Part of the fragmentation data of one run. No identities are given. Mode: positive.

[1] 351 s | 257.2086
257.207 / 100, 201.180 / 17, 163.028 / 12, 223.214 / 10, 161.136 / 9

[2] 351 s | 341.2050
323.197 / 100, 143.053 / 81, 325.228 / 74, 143.006 / 51, 321.894 / 50, 226.172 / 24, 339.188 / 12

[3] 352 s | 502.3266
409.305 / 100, 187.149 / 70, 502.329 / 59, 413.307 / 44, 228.119 / 38, 455.313 / 38, 145.099 / 33, 161.136 / 28, 121.104 / 27, 437.309 / 26, 483.339 / 24, 395.303 / 24, 407.344 / 24, 175.149 / 20, 201.163 / 19, 243.172 / 18, 213.168 / 16, 369.272 / 16, 424.359 / 16, 492.269 / 16, 247.166 / 15, 471.217 / 15, 268.206 / 15, 172.094 / 14, 229.115 / 14, 347.291 / 14, 159.113 / 13, 177.163 / 13, 216.186 / 13, 281.182 / 13, 483.258 / 13, 261.187 / 12, 377.304 / 12, 408.340 / 12, 464.117 / 12, 469.296 / 12

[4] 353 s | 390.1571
311.256 / 100, 367.148 / 36, 367.195 / 34, 287.187 / 34, 267.161 / 25, 308.276 / 24, 269.172 / 23, 384.187 / 21, 385.167 / 21, 331.225 / 20, 261.110 / 18, 264.162 / 18, 267.199 / 17, 355.267 / 16, 388.155 / 15, 353.245 / 12, 367.875 / 9

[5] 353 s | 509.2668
429.318 / 100, 385.289 / 35, 431.325 / 13, 191.144 / 11, 430.318 / 10, 386.295 / 8, 465.076 / 6, 206.136 / 6, 378.807 / 5, 125.137 / 5, 371.220 / 5, 455.156 / 5, 237.079 / 5, 270.247 / 4, 284.060 / 4, 387.223 / 4, 433.227 / 4, 149.134 / 4, 428.306 / 4, 335.671 / 4, 251.207 / 4, 391.284 / 4, 491.282 / 4, 334.169 / 4, 409.352 / 4, 325.225 / 3, 133.082 / 3, 91.057 / 3, 410.374 / 3, 465.243 / 3, 485.142 / 3

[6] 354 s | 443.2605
363.315 / 100, 195.125 / 43, 364.314 / 28, 441.385 / 26, 99.121 / 20, 441.296 / 19, 191.038 / 19, 195.180 / 19, 361.193 / 17, 404.176 / 17, 387.107 / 17, 253.171 / 17, 340.284 / 17, 441.760 / 17, 283.173 / 16, 228.124 / 16, 301.213 / 16, 395.300 / 15, 342.244 / 15, 275.076 / 15, 147.112 / 14, 424.370 / 14, 133.089 / 14, 381.155 / 14, 365.323 / 13, 419.237 / 13, 423.363 / 13, 429.076 / 13, 161.112 / 13, 205.975 / 13, 117.069 / 12, 428.091 / 12, 239.168 / 11, 126.069 / 11, 196.121 / 11, 363.150 / 10

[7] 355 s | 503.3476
424.354 / 100, 425.372 / 70, 319.229 / 63, 209.127 / 58, 384.225 / 57, 341.204 / 56, 255.208 / 55, 349.189 / 53, 500.367 / 53, 500.441 / 52, 306.161 / 52, 407.334 / 51, 147.114 / 51, 501.325 / 50, 183.072 / 48, 189.151 / 48, 266.156 / 46, 101.060 / 46, 241.202 / 46, 343.187 / 46, 221.137 / 45, 464.805 / 42, 136.138 / 41, 316.909 / 41, 453.194 / 41, 283.154 / 41, 437.233 / 41, 408.348 / 40, 337.288 / 35, 194.076 / 34, 98.058 / 34, 257.048 / 34, 495.524 / 34, 208.095 / 32, 133.087 / 32, 186.116 / 32

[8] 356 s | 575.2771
572.437 / 100, 573.375 / 65, 319.226 / 57, 573.444 / 45, 134.090 / 44, 495.384 / 40, 404.013 / 37, 555.412 / 37, 256.112 / 37, 496.397 / 32, 508.324 / 31, 103.080 / 30, 216.133 / 30, 556.416 / 30, 446.254 / 29, 455.333 / 29, 554.360 / 29, 357.172 / 29, 503.302 / 29, 573.486 / 28, 177.110 / 27, 452.394 / 27, 123.052 / 27, 320.225 / 26, 373.219 / 26, 407.241 / 26, 175.099 / 26, 313.110 / 26, 295.208 / 25, 195.098 / 24, 233.175 / 23, 479.238 / 22, 543.052 / 22, 213.221 / 20, 455.364 / 20, 532.360 / 18

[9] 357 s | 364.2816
319.227 / 100, 320.230 / 20, 255.215 / 13, 319.166 / 10, 273.237 / 10, 262.184 / 9, 204.182 / 7, 231.179 / 6, 149.095 / 6, 329.222 / 5, 177.114 / 5, 296.183 / 5, 217.153 / 5, 195.104 / 4, 317.209 / 4, 324.138 / 3

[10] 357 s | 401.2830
401.289 / 100, 341.208 / 18, 363.193 / 6, 161.135 / 3, 342.211 / 3, 285.899 / 3, 133.060 / 3, 271.162 / 2, 171.047 / 2, 341.161 / 2, 375.180 / 2, 298.301 / 2, 247.200 / 2, 322.234 / 2, 363.265 / 2, 307.207 / 1, 265.181 / 1, 335.130 / 1, 397.270 / 1, 398.678 / 1, 362.340 / 1

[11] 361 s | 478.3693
240.232 / 100, 478.374 / 58, 241.237 / 15, 434.349 / 9, 450.375 / 5, 399.307 / 4

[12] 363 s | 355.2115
107.070 / 100, 187.027 / 18, 275.256 / 9, 108.073 / 8, 113.076 / 5, 331.301 / 5, 108.105 / 4, 319.186 / 4, 249.732 / 4, 89.057 / 3, 102.036 / 3, 103.077 / 3, 330.216 / 3, 113.135 / 3, 177.117 / 3, 112.120 / 3, 295.279 / 3

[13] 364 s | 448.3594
254.247 / 100, 448.363 / 19, 255.250 / 17, 404.340 / 5

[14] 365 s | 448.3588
254.247 / 100, 255.250 / 20, 347.197 / 5, 404.341 / 5, 446.355 / 4, 321.236 / 4, 371.242 / 3, 417.293 / 3, 155.098 / 3

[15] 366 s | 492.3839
254.250 / 100, 451.206 / 22, 490.285 / 18, 355.280 / 17, 452.215 / 17, 239.167 / 15, 101.066 / 12, 474.339 / 11, 240.175 / 11, 133.082 / 10, 345.231 / 10, 408.195 / 10, 352.094 / 10, 328.221 / 9, 482.852 / 9, 448.361 / 9, 127.150 / 8, 243.121 / 8, 453.247 / 8, 249.170 / 8, 276.143 / 8, 257.183 / 8, 346.230 / 8, 472.360 / 7, 143.106 / 7, 283.138 / 7, 411.117 / 7, 430.345 / 7, 490.808 / 7, 322.243 / 7, 489.314 / 7, 255.317 / 7, 407.178 / 7, 449.369 / 7, 490.370 / 6, 435.236 / 6

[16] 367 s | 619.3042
619.311 / 100, 321.238 / 36, 499.354 / 12, 500.363 / 9, 413.200 / 6, 472.363 / 6, 539.406 / 6, 319.226 / 5, 191.967 / 5, 179.102 / 4, 413.986 / 4, 616.408 / 4, 414.250 / 4, 372.231 / 4, 539.997 / 3, 617.407 / 3, 303.230 / 3, 296.027 / 3, 617.357 / 3, 263.240 / 3, 133.085 / 3, 265.166 / 3, 287.141 / 3, 507.279 / 3, 509.012 / 3, 310.018 / 3, 616.450 / 3, 203.104 / 3, 608.422 / 3, 89.061 / 3, 540.442 / 3, 263.166 / 3, 355.282 / 2, 506.173 / 2, 267.934 / 2, 285.951 / 2

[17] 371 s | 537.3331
537.338 / 100, 399.315 / 10, 490.824 / 8, 496.232 / 7, 459.297 / 7, 479.251 / 7, 168.116 / 6, 89.060 / 5, 481.164 / 5, 481.228 / 5, 535.359 / 5, 261.110 / 4, 337.229 / 4, 450.375 / 4, 534.344 / 4, 161.119 / 4, 481.255 / 4, 341.279 / 4, 290.168 / 4, 518.151 / 4, 495.232 / 4, 419.173 / 4, 185.186 / 4, 534.824 / 4, 301.202 / 4, 327.215 / 4, 413.232 / 4, 131.083 / 3, 306.733 / 3, 353.218 / 3, 502.352 / 3, 457.301 / 3, 495.170 / 3, 275.191 / 3, 394.360 / 3, 495.300 / 3

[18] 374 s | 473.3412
473.345 / 100, 377.328 / 50, 455.358 / 20, 227.200 / 16, 394.352 / 15, 195.124 / 9, 471.347 / 7, 176.101 / 7, 408.150 / 6, 317.262 / 6, 333.292 / 6, 456.358 / 6, 177.111 / 6, 247.169 / 6, 81.073 / 5, 466.101 / 5, 339.150 / 5, 191.186 / 5, 428.145 / 5, 109.101 / 5, 229.143 / 5, 194.882 / 5, 437.336 / 5, 165.092 / 5, 424.275 / 4, 410.148 / 4, 121.068 / 4, 130.093 / 4, 358.309 / 4, 403.227 / 4, 270.164 / 4, 432.157 / 4, 206.165 / 4, 286.167 / 4, 159.121 / 4, 225.076 / 4

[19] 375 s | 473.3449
473.344 / 100, 377.323 / 32, 227.202 / 20, 133.085 / 13, 455.344 / 9, 195.123 / 8, 471.338 / 8, 394.349 / 7, 408.155 / 7, 162.042 / 6, 149.099 / 5, 419.272 / 5, 245.151 / 5, 183.176 / 5, 116.095 / 4, 239.156 / 4, 191.126 / 4, 371.233 / 4, 163.152 / 4, 287.175 / 4, 89.059 / 4, 114.964 / 4, 251.065 / 4, 451.231 / 4, 217.196 / 4, 291.230 / 4, 313.136 / 3, 431.775 / 3, 377.366 / 3, 431.155 / 3, 428.187 / 3, 328.845 / 3, 391.117 / 3, 199.148 / 3, 433.177 / 3, 470.401 / 3

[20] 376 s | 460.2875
378.326 / 100, 363.311 / 98, 377.327 / 66, 380.360 / 42, 177.122 / 36, 440.188 / 32, 233.069 / 30, 458.239 / 27, 318.226 / 26, 85.105 / 24, 453.202 / 24, 382.358 / 23, 379.337 / 23, 364.304 / 22, 323.180 / 22, 133.083 / 21, 147.116 / 21, 130.156 / 20, 331.265 / 18, 427.806 / 18, 458.329 / 18, 369.318 / 18, 232.180 / 17, 401.162 / 17, 452.241 / 17, 439.357 / 16, 439.175 / 16, 127.150 / 15, 280.219 / 15, 394.198 / 15, 323.053 / 14, 417.133 / 14, 427.361 / 14, 457.371 / 12

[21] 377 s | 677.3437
677.352 / 100, 557.400 / 8, 597.398 / 3, 558.402 / 3, 133.087 / 3, 674.503 / 2, 597.454 / 2, 675.505 / 2, 578.427 / 1, 433.108 / 1, 669.927 / 1, 575.420 / 1, 576.444 / 1, 598.459 / 1, 577.430 / 1, 243.125 / 1, 505.931 / 1, 239.170 / 1, 578.584 / 1, 355.193 / 1, 458.328 / 1, 675.336 / 1, 216.862 / 1, 239.088 / 1, 656.376 / 1, 113.071 / 1, 443.342 / 1, 469.350 / 1, 257.226 / 1, 666.387 / 1, 477.202 / 1, 641.153 / 1, 414.262 / 1, 560.404 / 1, 375.229 / 1, 624.380 / 1

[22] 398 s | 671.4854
177.111 / 100, 133.086 / 70, 273.244 / 59, 590.434 / 56, 589.439 / 55, 265.166 / 47, 301.278 / 39, 669.404 / 32, 134.092 / 32, 261.219 / 31, 385.364 / 30, 401.255 / 29, 668.419 / 29, 283.276 / 29, 625.317 / 27, 621.859 / 26, 535.338 / 25, 175.135 / 25, 655.505 / 25, 118.092 / 24, 669.367 / 24, 169.198 / 23, 549.335 / 23, 309.197 / 22, 502.512 / 21, 289.068 / 21, 488.996 / 21, 139.077 / 20, 609.030 / 20, 498.340 / 20, 450.340 / 19, 397.246 / 18, 226.159 / 18, 637.386 / 17, 207.133 / 17, 215.199 / 17

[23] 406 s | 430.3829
311.293 / 100, 430.387 / 96, 312.298 / 29, 177.105 / 13, 133.086 / 13, 274.158 / 12, 189.163 / 11, 410.362 / 10, 89.059 / 9, 388.177 / 8, 390.219 / 8, 199.123 / 8, 254.149 / 7, 385.255 / 6, 229.223 / 6, 331.994 / 6, 300.004 / 6, 318.205 / 6, 409.296 / 6, 428.352 / 6, 228.121 / 5, 313.291 / 5, 415.259 / 5, 329.695 / 5, 195.047 / 5, 317.026 / 5, 413.267 / 5, 314.320 / 5, 393.337 / 5, 233.129 / 4, 315.144 / 4, 229.122 / 4, 397.313 / 4, 412.319 / 4

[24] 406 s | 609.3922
609.394 / 100, 531.381 / 8, 531.423 / 5, 606.902 / 5, 189.149 / 4, 509.291 / 4, 265.141 / 4, 606.389 / 4, 243.220 / 3, 228.119 / 3, 490.312 / 3, 291.084 / 3, 273.250 / 3, 277.063 / 3, 428.282 / 3, 377.176 / 3, 400.254 / 3, 115.113 / 3, 168.113 / 3, 345.299 / 3, 524.279 / 3, 288.259 / 3, 491.282 / 3, 472.331 / 3, 606.353 / 3, 347.172 / 3, 359.957 / 3, 303.139 / 2, 223.982 / 2, 540.237 / 2, 389.317 / 2, 406.871 / 2, 502.375 / 2, 303.166 / 2, 319.230 / 2, 185.192 / 2

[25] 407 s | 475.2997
475.302 / 100, 473.342 / 51, 85.103 / 20, 373.213 / 17, 457.374 / 14, 295.199 / 12, 373.711 / 11, 221.139 / 10, 254.153 / 9, 133.087 / 9, 414.189 / 9, 157.085 / 9, 236.153 / 8, 188.032 / 8, 459.388 / 7, 453.198 / 7, 278.193 / 7, 303.134 / 7, 317.181 / 7, 87.080 / 6, 177.107 / 6, 421.346 / 6, 473.297 / 6, 391.205 / 6, 379.218 / 6, 255.218 / 6, 455.338 / 6, 209.116 / 5, 187.144 / 5, 463.252 / 5, 421.195 / 5, 400.328 / 5, 414.342 / 5

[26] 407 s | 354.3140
354.318 / 100, 331.300 / 72, 313.296 / 26, 332.318 / 21, 352.367 / 19, 99.065 / 18, 333.306 / 17, 318.247 / 15, 295.287 / 14, 308.888 / 14, 315.132 / 14, 301.218 / 14, 253.238 / 12, 272.874 / 12, 257.106 / 12, 117.074 / 11, 289.122 / 11, 303.278 / 11, 111.119 / 11, 301.029 / 10, 352.249 / 9, 183.211 / 9, 340.060 / 8, 113.081 / 8, 297.281 / 8, 331.260 / 3, 147.078 / 2

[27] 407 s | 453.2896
453.292 / 100, 133.087 / 51, 351.206 / 42, 89.062 / 35, 166.093 / 30, 329.184 / 25, 247.172 / 24, 270.295 / 24, 435.355 / 23, 351.706 / 22, 228.182 / 20, 394.234 / 18, 151.081 / 18, 303.251 / 18, 326.234 / 18, 451.340 / 16, 177.131 / 16, 221.059 / 16, 345.194 / 16, 307.148 / 16, 437.239 / 15, 318.228 / 15, 349.275 / 13, 259.113 / 13, 232.932 / 13, 221.142 / 13, 342.249 / 11, 440.936 / 10, 129.089 / 8

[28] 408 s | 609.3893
175.130 / 100, 606.408 / 99, 531.392 / 88, 607.404 / 66, 385.237 / 63, 304.036 / 58, 403.134 / 56, 526.422 / 56, 199.097 / 55, 275.929 / 55, 189.046 / 54, 200.105 / 53, 606.879 / 53, 215.201 / 53, 295.260 / 52, 418.260 / 52, 145.099 / 50, 249.170 / 49, 389.322 / 48, 514.069 / 45, 564.428 / 45, 393.117 / 44, 147.099 / 42, 287.262 / 42, 429.224 / 42, 177.112 / 42, 297.020 / 42, 185.190 / 41, 481.376 / 41, 205.143 / 40, 262.887 / 40, 279.112 / 38, 509.266 / 38, 511.191 / 37, 337.219 / 37, 228.123 / 35

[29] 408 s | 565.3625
562.371 / 100, 229.214 / 48, 563.276 / 47, 287.258 / 44, 562.863 / 33, 487.358 / 32, 563.360 / 25, 191.130 / 21, 225.147 / 20, 203.129 / 19, 411.208 / 19, 235.194 / 18, 205.148 / 18, 358.233 / 18, 210.955 / 17, 117.089 / 17, 143.109 / 17, 426.191 / 17, 303.226 / 17, 544.997 / 17, 128.149 / 16, 563.862 / 16, 203.165 / 16, 87.047 / 15, 407.270 / 15, 177.113 / 15, 562.955 / 15, 127.144 / 14, 561.420 / 14, 237.162 / 14, 274.201 / 14, 518.488 / 14, 385.113 / 14, 230.222 / 14, 481.391 / 14, 145.080 / 13

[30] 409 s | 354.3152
354.318 / 100, 331.302 / 95, 332.308 / 65, 263.246 / 42, 129.077 / 41, 331.275 / 31, 332.253 / 29, 237.054 / 26, 291.037 / 25, 161.067 / 24, 333.299 / 23, 263.003 / 23, 121.071 / 22, 312.162 / 22, 115.088 / 21, 122.072 / 21, 149.102 / 20, 228.121 / 20, 311.259 / 20, 181.180 / 20, 250.262 / 19, 103.057 / 18, 330.411 / 18, 99.059 / 17, 313.066 / 15, 143.090 / 14, 127.091 / 14, 266.973 / 14, 289.253 / 14, 147.079 / 13, 330.838 / 13, 295.287 / 13, 352.352 / 13, 276.237 / 12, 314.291 / 12, 313.287 / 11

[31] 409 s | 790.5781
790.590 / 100, 133.085 / 22, 591.363 / 15, 89.057 / 8, 521.336 / 6, 177.111 / 6, 157.082 / 5, 787.478 / 5, 494.326 / 5, 593.378 / 5, 131.064 / 5, 215.198 / 4, 327.206 / 4, 223.140 / 4, 103.039 / 4, 319.226 / 4, 778.548 / 4, 526.755 / 4, 644.430 / 4, 774.587 / 4, 592.368 / 4, 359.056 / 4, 786.475 / 4, 686.038 / 4, 471.217 / 3, 284.176 / 3, 283.180 / 3, 309.190 / 3, 482.992 / 3, 458.336 / 3, 735.506 / 3, 779.930 / 3, 663.473 / 3, 221.140 / 3, 209.060 / 3, 751.213 / 3

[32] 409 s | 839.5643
839.569 / 100, 251.050 / 11, 133.086 / 10, 228.125 / 9, 780.450 / 8, 816.414 / 8, 673.715 / 8, 803.974 / 8, 512.280 / 8, 531.019 / 8, 524.412 / 8, 147.103 / 7, 617.132 / 7, 513.128 / 7, 837.582 / 6, 238.085 / 6, 393.236 / 6, 344.305 / 6, 779.564 / 6, 649.225 / 6, 808.545 / 6, 837.669 / 6, 836.530 / 5, 515.387 / 5, 779.445 / 5, 389.100 / 5, 359.070 / 5, 566.922 / 5, 615.471 / 5, 490.383 / 5, 606.132 / 5, 377.255 / 4, 693.304 / 4, 825.409 / 4, 653.338 / 4, 751.522 / 4

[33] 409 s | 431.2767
431.280 / 100, 429.320 / 69, 329.707 / 38, 228.124 / 36, 133.084 / 30, 89.061 / 28, 177.106 / 26, 118.089 / 25, 99.080 / 24, 391.299 / 23, 319.223 / 21, 276.152 / 21, 365.289 / 20, 185.190 / 19, 296.306 / 19, 229.126 / 19, 341.143 / 19, 389.137 / 19, 429.286 / 18, 329.197 / 18, 239.187 / 17, 371.160 / 17, 412.346 / 17, 428.243 / 17, 415.313 / 16, 311.296 / 16, 395.294 / 15, 258.043 / 15, 340.208 / 13, 412.386 / 13, 371.203 / 11, 375.438 / 6, 359.218 / 4

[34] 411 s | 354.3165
331.303 / 100, 354.321 / 77, 313.287 / 21, 125.130 / 20, 228.134 / 17, 335.310 / 17, 86.106 / 16, 232.211 / 14, 109.109 / 12, 107.050 / 12, 329.284 / 11, 308.103 / 11, 117.078 / 10, 352.347 / 9, 213.060 / 8, 147.084 / 8, 146.102 / 7, 332.919 / 6, 333.316 / 5, 301.029 / 4, 159.115 / 4

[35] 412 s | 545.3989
545.401 / 100, 465.382 / 8, 364.111 / 7, 189.099 / 5, 221.146 / 5, 133.102 / 5, 87.044 / 4, 175.095 / 4, 485.257 / 4, 481.159 / 4, 368.753 / 3, 133.087 / 3, 163.129 / 3, 259.127 / 3, 543.138 / 3, 542.381 / 3, 503.168 / 3, 420.193 / 3, 542.584 / 3, 363.159 / 3, 229.214 / 2, 475.286 / 2, 228.121 / 2, 349.283 / 2, 530.142 / 2, 543.815 / 2, 488.389 / 2, 455.331 / 2, 468.825 / 2, 512.002 / 2, 367.257 / 2, 542.454 / 1, 490.365 / 1, 301.222 / 1

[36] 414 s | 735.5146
735.523 / 100, 733.499 / 3, 619.443 / 3, 620.422 / 3, 732.572 / 2, 365.012 / 2, 303.217 / 2, 88.085 / 2, 193.054 / 2, 406.262 / 2, 483.286 / 2, 439.142 / 2, 131.072 / 2, 733.579 / 2, 206.945 / 2, 247.199 / 1, 733.458 / 1, 731.565 / 1, 574.419 / 1, 416.355 / 1, 648.999 / 1, 440.192 / 1, 194.057 / 1, 664.936 / 1, 730.757 / 1, 450.208 / 1, 506.300 / 1, 215.119 / 1, 446.331 / 1, 479.129 / 1, 662.714 / 1, 233.065 / 1, 654.462 / 1, 597.065 / 1, 686.976 / 1, 403.315 / 1

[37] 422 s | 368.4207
368.424 / 100, 346.167 / 3, 324.325 / 2, 366.308 / 2, 285.132 / 2, 165.035 / 1, 326.059 / 1, 201.144 / 1, 344.171 / 1, 221.002 / 1, 226.213 / 1, 312.359 / 1, 282.125 / 1

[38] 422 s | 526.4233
509.403 / 100, 229.219 / 73, 524.334 / 65, 247.207 / 65, 465.221 / 65, 97.069 / 63, 327.201 / 61, 471.248 / 61, 131.111 / 57, 133.086 / 56, 227.067 / 52, 403.244 / 52, 523.616 / 52, 293.199 / 51, 352.257 / 49, 510.396 / 48, 134.090 / 48, 280.191 / 47, 425.297 / 45, 176.137 / 44, 465.339 / 44, 524.229 / 44, 483.338 / 44, 331.171 / 42, 228.130 / 40, 524.384 / 40, 160.982 / 39, 189.115 / 39, 259.217 / 39, 485.173 / 38, 351.233 / 38, 127.150 / 37, 89.053 / 36, 283.118 / 36, 481.247 / 36, 345.234 / 34

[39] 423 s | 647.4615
647.470 / 100, 645.401 / 2, 451.216 / 2, 644.513 / 2, 228.093 / 2, 385.256 / 2, 307.264 / 2, 229.217 / 2, 313.367 / 2, 444.314 / 2, 644.924 / 2, 221.108 / 2, 267.049 / 2, 354.246 / 2, 249.169 / 1, 455.233 / 1, 365.243 / 1, 472.242 / 1, 643.908 / 1, 182.189 / 1, 419.326 / 1, 471.238 / 1, 601.335 / 1, 384.300 / 1, 645.296 / 1, 231.120 / 1, 644.408 / 1, 463.291 / 1, 540.306 / 1, 410.230 / 1, 645.523 / 1, 450.166 / 1, 369.257 / 1, 643.354 / 1, 288.817 / 1, 353.059 / 1

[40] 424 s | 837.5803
837.591 / 100, 833.638 / 3, 835.571 / 2, 835.489 / 2, 133.989 / 2, 365.263 / 2, 254.825 / 2, 534.270 / 1, 281.097 / 1, 835.535 / 1, 751.943 / 1, 506.595 / 1, 518.876 / 1, 835.935 / 1, 394.272 / 1, 234.173 / 1, 749.182 / 1, 229.212 / 1, 287.205 / 1, 775.522 / 1, 562.122 / 1, 707.260 / 1, 834.662 / 1, 673.744 / 1, 816.541 / 1, 341.047 / 1, 834.534 / 1, 473.244 / 1, 835.051 / 1, 549.107 / 1

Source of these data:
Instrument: maXis
Preparation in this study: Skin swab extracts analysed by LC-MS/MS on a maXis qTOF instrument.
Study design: Skin swab extracts from human subjects, including lesions, were analysed by LC-MS/MS for untargeted metabolomics. Swabs were arranged on two plates, with blanks, pooled QCs, saline and lotion controls.
Sample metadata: run type: pooled QC
Dataset: skin swabs
